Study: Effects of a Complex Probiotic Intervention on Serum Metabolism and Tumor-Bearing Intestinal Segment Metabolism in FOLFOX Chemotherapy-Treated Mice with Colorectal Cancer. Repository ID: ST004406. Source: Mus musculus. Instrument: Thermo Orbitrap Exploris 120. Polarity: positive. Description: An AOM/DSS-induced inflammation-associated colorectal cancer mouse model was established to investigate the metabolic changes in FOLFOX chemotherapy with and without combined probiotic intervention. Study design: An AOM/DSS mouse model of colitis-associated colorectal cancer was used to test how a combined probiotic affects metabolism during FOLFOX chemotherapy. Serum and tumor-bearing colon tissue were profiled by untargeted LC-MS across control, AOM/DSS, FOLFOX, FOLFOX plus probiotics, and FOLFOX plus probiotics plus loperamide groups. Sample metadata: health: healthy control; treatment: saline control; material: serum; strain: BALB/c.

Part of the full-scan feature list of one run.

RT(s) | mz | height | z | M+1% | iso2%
168 | 432.067 | 1.6e5 | - | - | -
168 | 347.150 | 1.4e5 | - | - | -
168 | 342.035 | 1.3e5 | - | - | -
168 | 184.046 | 1.3e5 | - | - | -
168 | 188.543 | 1.2e5 | - | - | -
168 | 291.033 | 1.2e5 | - | - | -
168 | 245.112 | 1.1e5 | - | - | -
168 | 142.977 | 9.8e4 | - | - | -
168 | 265.077 | 7.7e4 | - | - | -
168 | 177.007 | 6.6e4 | - | - | -
168 | 462.077 | 2.7e6 | 1 | 13 | -
168 | 435.058 | 2.2e6 | 1 | 13 | 29
168 | 282.013 | 1.9e6 | 1 | 6 | -
168 | 220.557 | 1.6e6 | - | - | -
168 | 279.039 | 1.6e6 | 1 | 17 | -
168 | 282.087 | 1.2e6 | - | - | -
168 | 323.040 | 1.1e6 | 1 | 8 | -
168 | 278.574 | 8.9e5 | 2 | 22 | -
168 | 244.058 | 8.6e5 | - | - | -
168 | 384.101 | 7.3e5 | 2 | 37 | -
168 | 419.080 | 7.2e5 | - | - | -
168 | 266.036 | 6.2e5 | - | - | -
168 | 281.071 | 6.0e5 | - | - | -
168 | 191.039 | 5.7e5 | - | - | -
168 | 446.099 | 5.6e5 | - | - | -
168 | 380.108 | 5.3e5 | - | - | -
168 | 294.069 | 5.1e5 | - | - | -
168 | 116.047 | 4.7e5 | - | - | -
168 | 192.055 | 3.8e5 | - | - | -
168 | 399.080 | 3.8e5 | - | - | -
168 | 459.102 | 3.5e5 | - | - | -
168 | 587.131 | 3.4e5 | - | - | -
168 | 348.078 | 3.0e5 | - | - | -
168 | 421.078 | 2.8e5 | - | - | -
168 | 301.061 | 2.7e5 | - | - | -
168 | 219.019 | 2.7e5 | - | - | -
168 | 400.569 | 2.6e5 | - | - | -
168 | 364.055 | 2.4e5 | - | - | -
168 | 115.087 | 2.4e5 | - | - | -
168 | 528.141 | 2.2e5 | - | - | -
168 | 296.021 | 1.9e5 | - | - | -
168 | 212.569 | 1.9e5 | - | - | -
168 | 143.019 | 1.9e5 | - | - | -
168 | 307.062 | 1.9e5 | - | - | -
168 | 339.060 | 1.8e5 | - | - | -
168 | 254.994 | 1.6e5 | - | - | -
168 | 323.083 | 1.6e5 | - | - | -
168 | 292.052 | 1.5e5 | - | - | -
168 | 182.033 | 1.5e5 | - | - | -
168 | 309.050 | 1.3e5 | - | - | -
168 | 330.098 | 1.2e5 | - | - | -
168 | 439.074 | 1.1e5 | - | - | -
168 | 304.061 | 1.0e5 | - | - | -
168 | 211.029 | 9.8e4 | - | - | -
168 | 315.087 | 8.1e4 | - | - | -
168 | 113.046 | 7.5e4 | - | - | -
168 | 429.210 | 6.2e4 | - | - | -
169 | 151.039 | 5.0e5 | - | - | -
169 | 245.150 | 3.5e5 | - | - | -
169 | 363.090 | 3.3e5 | - | - | -
169 | 508.340 | 2.8e5 | - | - | -
169 | 158.996 | 2.7e5 | - | - | -
169 | 117.102 | 2.5e5 | - | - | -
169 | 154.026 | 2.0e5 | - | - | -
169 | 139.531 | 1.4e5 | - | - | -
169 | 544.119 | 1.4e5 | - | - | -
169 | 130.526 | 1.3e5 | - | - | -
169 | 230.064 | 1.2e5 | - | - | -
169 | 265.116 | 9.0e4 | - | - | -
170 | 274.570 | 1.1e6 | 2 | 21 | -
170 | 278.077 | 7.3e5 | - | - | -
170 | 552.330 | 7.0e5 | - | - | -
170 | 256.095 | 4.0e5 | - | - | -
170 | 212.114 | 2.9e5 | - | - | -
170 | 286.090 | 2.1e5 | - | - | -
170 | 294.050 | 2.1e5 | - | - | -
170 | 302.085 | 1.3e5 | - | - | -
170 | 302.064 | 1.3e5 | - | - | -
170 | 229.155 | 1.1e5 | - | - | -
170 | 197.140 | 1.0e5 | - | - | -
170 | 413.084 | 8.2e4 | - | - | -
170 | 104.053 | 3.1e6 | 1 | 4 | 4
170 | 344.032 | 2.6e6 | - | - | -
170 | 277.089 | 2.5e6 | - | - | -
170 | 549.803 | 1.2e6 | - | - | -
170 | 328.055 | 1.1e6 | - | - | -
170 | 524.096 | 1.0e6 | - | - | -
170 | 259.115 | 8.3e5 | - | - | -
170 | 293.063 | 6.7e5 | - | - | -
170 | 392.105 | 6.6e5 | - | - | -
170 | 102.055 | 4.4e5 | - | - | -
170 | 530.830 | 3.2e5 | - | - | -
170 | 542.318 | 2.5e5 | - | - | -
170 | 103.087 | 2.2e5 | - | - | -
170 | 184.074 | 1.8e5 | - | - | -
170 | 319.103 | 1.8e5 | - | - | -
170 | 129.102 | 1.5e5 | - | - | -
170 | 243.074 | 1.3e5 | - | - | -
170 | 87.026 | 1.3e5 | - | - | -
170 | 161.129 | 1.2e5 | - | - | -
170 | 289.072 | 8.4e4 | - | - | -
171 | 148.097 | 1.3e6 | - | - | -
171 | 348.134 | 2.2e5 | - | - | -
171 | 148.043 | 1.8e5 | - | - | -
171 | 265.059 | 1.6e5 | - | - | -
171 | 116.082 | 1.4e5 | - | - | -
171 | 202.069 | 1.4e5 | - | - | -
172 | 221.092 | 1.9e6 | 1 | 12 | -
172 | 239.100 | 9.8e5 | - | - | -
172 | 246.134 | 8.9e5 | - | - | -
172 | 116.071 | 7.9e5 | - | - | -
172 | 114.066 | 5.4e5 | - | - | -
172 | 144.982 | 4.1e5 | - | - | -
172 | 249.085 | 3.8e5 | - | - | -
172 | 121.040 | 3.6e5 | - | - | -
172 | 255.074 | 3.4e5 | - | - | -
172 | 297.121 | 2.2e5 | - | - | -
172 | 309.166 | 2.1e5 | - | - | -
172 | 773.077 | 2.9e6 | 1 | 22 | 28
172 | 523.048 | 2.4e6 | 1 | 16 | 16
172 | 751.095 | 2.1e6 | 1 | 22 | 33
172 | 163.978 | 1.7e6 | - | - | -
172 | 398.034 | 1.6e6 | - | - | -
172 | 876.110 | 1.5e6 | 1 | 30 | 37
172 | 108.011 | 1.3e6 | - | - | -
172 | 648.063 | 7.8e5 | 1 | 39 | 23
172 | 127.021 | 7.3e5 | - | - | -
172 | 156.077 | 7.2e5 | - | - | -
172 | 585.555 | 6.6e5 | 2 | 37 | -
172 | 1018.152 | 6.3e5 | - | - | -
172 | 593.540 | 5.0e5 | 1 | 62 | -
172 | 1023.104 | 4.0e5 | 1 | 72 | 62
172 | 718.554 | 3.9e5 | 2 | 48 | -
172 | 237.087 | 3.9e5 | - | - | -
172 | 656.046 | 3.7e5 | 1 | 58 | -
172 | 771.068 | 3.6e5 | 1 | 45 | -
172 | 710.569 | 3.6e5 | 1 | 68 | -
172 | 586.553 | 3.2e5 | - | - | -
172 | 219.076 | 3.1e5 | - | - | -
172 | 896.082 | 3.0e5 | 1 | 52 | 86
172 | 234.087 | 2.9e5 | - | - | -
172 | 127.019 | 2.8e5 | - | - | -
172 | 1020.093 | 2.5e5 | 1 | 90 | -
172 | 762.083 | 2.5e5 | 2 | 47 | -
172 | 781.061 | 2.4e5 | - | - | -
172 | 957.591 | 2.3e5 | 1 | 88 | -
172 | 888.096 | 2.1e5 | - | - | -
172 | 835.582 | 2.1e5 | - | - | -
172 | 782.061 | 2.0e5 | 2 | 81 | -
172 | 541.017 | 2.0e5 | - | - | -
172 | 825.591 | 1.9e5 | - | - | -
172 | 235.071 | 1.9e5 | - | - | -
172 | 843.569 | 1.7e5 | - | - | -
172 | 594.039 | 1.7e5 | - | - | -
172 | 375.145 | 1.3e5 | - | - | -
172 | 170.092 | 1.2e5 | - | - | -
172 | 112.050 | 1.1e5 | - | - | -
173 | 376.051 | 1.6e6 | - | - | -
173 | 645.055 | 6.6e5 | 1 | 54 | -
173 | 707.562 | 5.3e5 | 1 | 66 | -
173 | 249.098 | 4.7e5 | - | - | -
173 | 770.070 | 4.4e5 | - | - | -
173 | 101.071 | 3.5e5 | - | - | -
173 | 832.578 | 3.4e5 | 2 | 52 | -
173 | 699.576 | 3.3e5 | 1 | 65 | -
173 | 895.084 | 3.0e5 | - | - | -
173 | 583.048 | 2.8e5 | - | - | -
173 | 255.134 | 2.4e5 | - | - | -
173 | 273.018 | 2.4e5 | - | - | -
173 | 150.000 | 2.2e5 | - | - | -
173 | 237.123 | 2.2e5 | - | - | -
173 | 708.062 | 2.2e5 | 1 | 52 | -
173 | 887.099 | 1.8e5 | - | - | -
173 | 770.568 | 1.5e5 | - | - | -
173 | 285.031 | 1.4e5 | - | - | -
173 | 906.076 | 1.2e5 | 1 | 76 | -
173 | 265.093 | 1.1e5 | - | - | -
173 | 777.067 | 9.8e4 | - | - | -
173 | 92.017 | 9.8e4 | - | - | -
174 | 147.113 | 2.9e6 | - | - | -
174 | 157.097 | 2.7e6 | - | - | -
174 | 143.118 | 1.2e6 | - | - | -
174 | 120.048 | 1.1e6 | - | - | -
174 | 582.547 | 9.0e5 | 1 | 48 | 14
174 | 133.097 | 7.1e5 | - | - | -
174 | 218.093 | 6.4e5 | - | - | -
174 | 520.040 | 6.1e5 | 2 | 32 | -
174 | 637.070 | 3.9e5 | 1 | 49 | -
174 | 574.559 | 3.8e5 | 2 | 43 | -
174 | 274.165 | 3.3e5 | - | - | -
174 | 266.075 | 3.1e5 | - | - | -
174 | 190.082 | 2.9e5 | - | - | -
174 | 145.097 | 2.8e5 | - | - | -
174 | 575.557 | 2.7e5 | - | - | -
174 | 266.054 | 2.2e5 | - | - | -
174 | 144.066 | 2.2e5 | - | - | -
174 | 645.555 | 2.1e5 | 1 | 60 | -
174 | 88.039 | 1.8e5 | - | - | -
174 | 84.044 | 1.6e5 | - | - | -
174 | 183.113 | 1.3e5 | - | - | -
174 | 269.057 | 1.2e5 | - | - | -
174 | 252.098 | 1.0e5 | - | - | -
174 | 89.035 | 1.4e6 | - | - | -
174 | 180.087 | 1.4e6 | - | - | -
174 | 171.076 | 1.2e6 | 1 | 10 | -
174 | 198.097 | 1.1e6 | - | - | -
174 | 122.081 | 8.0e5 | - | - | -
174 | 162.076 | 7.8e5 | - | - | -
174 | 160.097 | 7.4e5 | - | - | -
174 | 457.532 | 7.3e5 | 1 | 34 | -
174 | 244.108 | 6.8e5 | - | - | -
174 | 664.030 | 5.5e5 | - | - | -
174 | 789.046 | 5.4e5 | 1 | 31 | -
174 | 352.129 | 4.2e5 | - | - | -
174 | 250.080 | 4.0e5 | - | - | -
174 | 914.060 | 4.0e5 | - | - | -
174 | 227.103 | 3.7e5 | - | - | -
174 | 236.103 | 3.6e5 | - | - | -
174 | 168.077 | 3.4e5 | - | - | -
174 | 99.092 | 3.4e5 | - | - | -
174 | 168.044 | 3.4e5 | - | - | -
174 | 152.071 | 3.1e5 | - | - | -
174 | 521.038 | 2.8e5 | - | - | -
174 | 168.066 | 2.5e5 | - | - | -
174 | 354.145 | 2.2e5 | - | - | -
174 | 183.076 | 2.1e5 | - | - | -
174 | 130.050 | 1.9e5 | - | - | -
174 | 178.071 | 1.6e5 | - | - | -
174 | 666.027 | 1.4e5 | - | - | -
174 | 726.537 | 1.4e5 | - | - | -
174 | 136.062 | 1.3e5 | - | - | -
175 | 270.010 | 3.1e6 | - | - | -
175 | 398.021 | 2.2e6 | 1 | 24 | 27
175 | 200.044 | 2.1e6 | - | - | -
175 | 328.055 | 2.0e6 | 1 | 18 | 15
175 | 524.096 | 1.9e6 | 1 | 16 | -
175 | 290.076 | 1.9e6 | - | - | -
175 | 453.070 | 1.3e6 | 1 | 31 | 23
175 | 332.517 | 1.2e6 | - | - | -
175 | 397.021 | 8.9e5 | - | - | -
175 | 396.524 | 8.8e5 | - | - | -
175 | 172.520 | 8.4e5 | - | - | -
175 | 106.086 | 7.7e5 | - | - | -
175 | 579.082 | 7.2e5 | 1 | 24 | -
175 | 288.983 | 6.2e5 | - | - | -
175 | 271.008 | 4.7e5 | - | - | -
175 | 276.101 | 4.5e5 | - | - | -
175 | 204.995 | 4.4e5 | - | - | -
175 | 270.511 | 3.6e5 | - | - | -
175 | 406.011 | 3.2e5 | - | - | -
175 | 346.177 | 3.2e5 | - | - | -
175 | 386.147 | 2.9e5 | - | - | -
175 | 286.107 | 2.7e5 | - | - | -
175 | 531.028 | 2.5e5 | - | - | -
175 | 333.515 | 2.4e5 | - | - | -
175 | 330.010 | 2.4e5 | - | - | -
175 | 273.006 | 2.2e5 | - | - | -
175 | 145.050 | 2.1e5 | - | - | -
175 | 306.994 | 1.4e5 | - | - | -
175 | 114.055 | 1.2e5 | - | - | -
175 | 223.006 | 1.2e5 | - | - | -
175 | 228.098 | 1.1e5 | - | - | -
175 | 189.018 | 1.0e5 | - | - | -
176 | 390.106 | 1.2e6 | - | - | -
176 | 282.013 | 1.0e6 | - | - | -
176 | 435.058 | 7.8e5 | - | - | -
176 | 307.026 | 2.2e5 | - | - | -
176 | 399.080 | 1.7e5 | - | - | -
176 | 202.108 | 1.6e5 | - | - | -
176 | 246.022 | 1.2e5 | - | - | -
176 | 595.126 | 1.1e5 | - | - | -
176 | 309.042 | 9.9e4 | - | - | -
176 | 579.151 | 9.8e4 | - | - | -
176 | 184.046 | 9.2e4 | - | - | -
176 | 148.097 | 2.7e6 | - | - | -
176 | 406.080 | 1.1e6 | - | - | -
176 | 263.074 | 4.9e5 | - | - | -
176 | 74.024 | 4.0e5 | - | - | -
176 | 241.093 | 2.3e5 | - | - | -
176 | 302.085 | 1.8e5 | - | - | -
176 | 169.986 | 1.8e5 | - | - | -
176 | 393.106 | 1.7e5 | - | - | -
176 | 184.003 | 1.1e5 | - | - | -
176 | 280.042 | 9.8e4 | - | - | -
176 | 138.103 | 9.3e4 | - | - | -
176 | 140.118 | 8.4e4 | - | - | -
176 | 87.055 | 7.5e4 | - | - | -
177 | 127.098 | 1.3e6 | 1 | 5 | -
177 | 359.125 | 5.7e5 | 1 | 16 | -
177 | 453.285 | 4.7e5 | - | - | -
177 | 269.111 | 3.5e5 | - | - | -
177 | 153.088 | 3.1e5 | - | - | -
177 | 430.162 | 2.9e5 | - | - | -
177 | 180.049 | 2.6e5 | - | - | -
177 | 184.090 | 2.4e5 | - | - | -
177 | 142.086 | 1.5e5 | - | - | -
177 | 185.960 | 1.2e5 | - | - | -
177 | 292.127 | 9.3e4 | - | - | -
177 | 290.269 | 6.6e4 | - | - | -
177 | 347.150 | 6.0e4 | - | - | -
177 | 121.051 | 5.7e4 | - | - | -
178 | 102.037 | 4.5e5 | - | - | -
178 | 262.165 | 4.4e5 | - | - | -
178 | 169.058 | 4.2e5 | - | - | -
178 | 146.081 | 3.0e5 | - | - | -
178 | 119.084 | 2.2e5 | - | - | -
178 | 200.077 | 2.2e5 | - | - | -
178 | 379.064 | 1.9e5 | - | - | -
178 | 234.027 | 1.8e5 | - | - | -
178 | 189.160 | 1.7e5 | - | - | -
178 | 241.080 | 1.6e5 | - | - | -
178 | 232.118 | 1.6e5 | - | - | -
178 | 145.134 | 1.5e5 | - | - | -
178 | 309.138 | 1.4e5 | - | - | -
178 | 318.059 | 1.4e5 | - | - | -
178 | 183.085 | 1.2e5 | - | - | -
178 | 279.048 | 9.8e4 | - | - | -
178 | 225.207 | 9.4e4 | - | - | -
178 | 332.134 | 8.9e4 | - | - | -
178 | 171.113 | 8.6e4 | - | - | -
178 | 157.975 | 8.2e4 | - | - | -
178 | 203.150 | 8.2e4 | - | - | -
178 | 80.050 | 8.0e4 | - | - | -
178 | 145.109 | 7.8e4 | - | - | -
178 | 363.146 | 7.2e4 | - | - | -
178 | 158.165 | 6.9e4 | - | - | -
178 | 116.082 | 6.6e4 | - | - | -
179 | 162.112 | 1.4e6 | - | - | -
179 | 188.128 | 1.2e6 | - | - | -
179 | 130.098 | 8.7e5 | 1 | 6 | -
179 | 375.099 | 6.6e5 | - | - | -
179 | 446.136 | 3.8e5 | - | - | -
179 | 216.054 | 3.6e5 | - | - | -
179 | 196.023 | 3.1e5 | - | - | -
179 | 200.023 | 2.8e5 | - | - | -
179 | 402.098 | 2.4e5 | - | - | -
179 | 497.319 | 1.9e5 | - | - | -
179 | 232.154 | 1.8e5 | - | - | -
179 | 356.147 | 1.3e5 | - | - | -
179 | 172.097 | 1.2e5 | - | - | -
179 | 116.986 | 1.1e5 | - | - | -
179 | 346.072 | 1.0e5 | - | - | -
179 | 180.978 | 9.3e4 | - | - | -
179 | 308.101 | 9.3e4 | - | - | -
179 | 141.005 | 8.7e4 | - | - | -
179 | 166.051 | 8.5e4 | - | - | -
179 | 119.016 | 7.7e4 | - | - | -
179 | 302.064 | 7.6e4 | - | - | -
179 | 234.065 | 7.5e4 | - | - | -
179 | 182.032 | 7.2e4 | - | - | -
179 | 81.045 | 7.0e4 | - | - | -
179 | 614.484 | 6.3e4 | - | - | -
179 | 88.022 | 6.3e4 | - | - | -
179 | 280.163 | 6.3e4 | - | - | -
179 | 293.063 | 1.6e6 | - | - | -
179 | 144.102 | 1.0e6 | - | - | -
179 | 318.191 | 1.0e6 | - | - | -
179 | 200.068 | 2.4e5 | - | - | -
179 | 380.256 | 2.3e5 | - | - | -
179 | 304.061 | 1.8e5 | - | - | -
179 | 197.140 | 1.2e5 | - | - | -
179 | 121.105 | 8.9e4 | - | - | -
180 | 241.155 | 1.8e6 | - | - | -
180 | 610.184 | 9.8e4 | - | - | -
181 | 267.110 | 1.6e6 | 1 | 10 | -
181 | 279.110 | 1.2e6 | - | - | -
181 | 182.081 | 8.9e5 | - | - | -
181 | 205.121 | 4.4e5 | - | - | -
181 | 145.050 | 3.6e5 | - | - | -
181 | 196.952 | 2.5e5 | - | - | -
181 | 249.964 | 2.0e5 | - | - | -
181 | 389.952 | 1.3e6 | 1 | 9 | 31
181 | 218.943 | 1.1e6 | - | - | -
181 | 392.906 | 1.1e6 | 1 | 11 | 26
181 | 294.929 | 1.1e6 | - | - | -
181 | 291.975 | 7.9e5 | - | - | -
181 | 593.070 | 6.6e5 | - | - | -
181 | 139.915 | 6.0e5 | - | - | -
181 | 278.952 | 5.8e5 | 1 | 15 | 25
181 | 376.929 | 5.5e5 | 1 | 21 | 28
181 | 487.929 | 5.1e5 | - | - | -
181 | 274.852 | 4.5e5 | - | - | -
181 | 257.993 | 4.2e5 | - | - | -
181 | 585.909 | 4.0e5 | - | - | -
181 | 520.036 | 3.9e5 | - | - | -
181 | 347.941 | 3.6e5 | - | - | -
181 | 256.982 | 3.5e5 | - | - | -
181 | 429.887 | 3.3e5 | - | - | -
181 | 350.896 | 3.2e5 | - | - | -
181 | 527.865 | 2.9e5 | - | - | -
181 | 588.860 | 2.9e5 | - | - | -
181 | 497.089 | 2.7e5 | - | - | -
181 | 422.059 | 2.5e5 | - | - | -
181 | 225.970 | 2.5e5 | - | - | -
181 | 595.067 | 2.4e5 | - | - | -
181 | 201.934 | 2.4e5 | - | - | -
181 | 429.086 | 2.2e5 | - | - | -
181 | 489.928 | 2.1e5 | - | - | -
181 | 335.868 | 1.9e5 | - | - | -
181 | 220.941 | 1.8e5 | - | - | -
